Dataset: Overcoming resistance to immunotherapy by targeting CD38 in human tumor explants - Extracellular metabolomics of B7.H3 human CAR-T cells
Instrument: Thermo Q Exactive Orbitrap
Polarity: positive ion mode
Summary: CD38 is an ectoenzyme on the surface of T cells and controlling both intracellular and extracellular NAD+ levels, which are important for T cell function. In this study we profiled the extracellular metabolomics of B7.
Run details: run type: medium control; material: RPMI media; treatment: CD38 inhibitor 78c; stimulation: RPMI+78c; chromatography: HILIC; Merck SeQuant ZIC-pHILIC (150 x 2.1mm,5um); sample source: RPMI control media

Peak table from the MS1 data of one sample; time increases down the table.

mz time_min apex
198.113 11.05 5.8e5
359.154 11.07 2.4e6
440.149 11.07 2.2e6
363.168 11.07 1.9e6
519.124 11.07 1.6e6
457.131 11.07 1.5e6
217.130 11.07 8.3e5
317.146 11.07 7.1e5
260.113 11.07 7.0e5
202.124 11.07 4.8e5
518.127 11.07 4.3e5
158.093 11.07 4.2e5
291.166 11.07 4.0e5
187.119 11.07 3.8e5
548.261 11.09 1.8e6
415.149 11.09 8.2e5
203.114 11.09 6.5e5
84.292 11.09 6.3e5
245.125 11.09 6.2e5
309.109 11.09 5.8e5
353.167 11.09 5.6e5
275.171 11.09 5.5e5
257.125 11.09 5.0e5
362.173 11.09 5.0e5
333.140 11.09 4.4e5
673.335 11.09 3.7e5
337.155 11.10 2.7e6
337.205 11.10 1.0e6
257.161 11.10 7.2e5
70.065 11.10 4.6e5
266.150 11.10 4.4e5
147.085 11.10 4.4e5
247.104 11.12 1.5e6
337.211 11.12 5.8e5
337.126 11.12 5.3e5
336.159 11.14 6.9e5
262.071 11.14 5.8e5
351.151 11.16 4.3e5
314.108 11.18 1.3e6
553.181 11.18 6.6e5
379.183 11.18 3.8e5
184.108 11.20 3.0e6
239.139 11.20 2.0e6
274.056 11.20 1.4e6
149.024 11.20 1.1e6
130.086 11.20 1.0e6
291.155 11.20 1.0e6
152.047 11.20 8.9e5
305.146 11.20 6.9e5
206.114 11.20 6.5e5
199.108 11.20 6.4e5
111.044 11.20 6.1e5
231.061 11.20 5.8e5
166.086 11.20 5.4e5
364.098 11.20 4.6e5
265.103 11.20 4.4e5
331.148 11.20 4.4e5
172.116 11.20 4.1e5
273.145 11.20 4.0e5
291.083 11.20 3.8e5
130.123 11.20 3.8e5
187.144 11.20 3.5e5
284.197 11.20 3.5e5
200.056 11.20 3.5e5
210.061 11.22 2.2e6
323.156 11.22 1.6e6
365.083 11.26 7.4e5
203.140 11.26 4.3e5
315.152 11.28 2.6e6
362.069 11.28 5.8e5
291.130 11.28 5.6e5
369.101 11.28 4.4e5
204.148 11.30 1.1e6
172.108 11.30 5.5e5
158.129 11.30 5.1e5
215.114 11.30 4.4e5
282.097 11.30 4.0e5
138.055 11.32 1.6e6
300.108 11.32 1.2e6
207.061 11.32 3.7e5
203.141 11.34 6.4e5
173.092 11.35 3.1e6
112.087 11.35 2.9e6
165.088 11.35 2.9e6
277.103 11.35 2.7e6
276.108 11.35 2.5e6
292.103 11.35 2.2e6
250.092 11.35 2.1e6
268.103 11.35 2.0e6
114.066 11.35 1.8e6
265.112 11.35 1.6e6
263.124 11.35 1.6e6
142.948 11.35 1.5e6
363.168 11.35 1.3e6
252.993 11.35 1.3e6
220.082 11.35 1.2e6
171.077 11.35 1.1e6
243.027 11.35 1.1e6
110.071 11.35 1.1e6
181.009 11.35 1.0e6
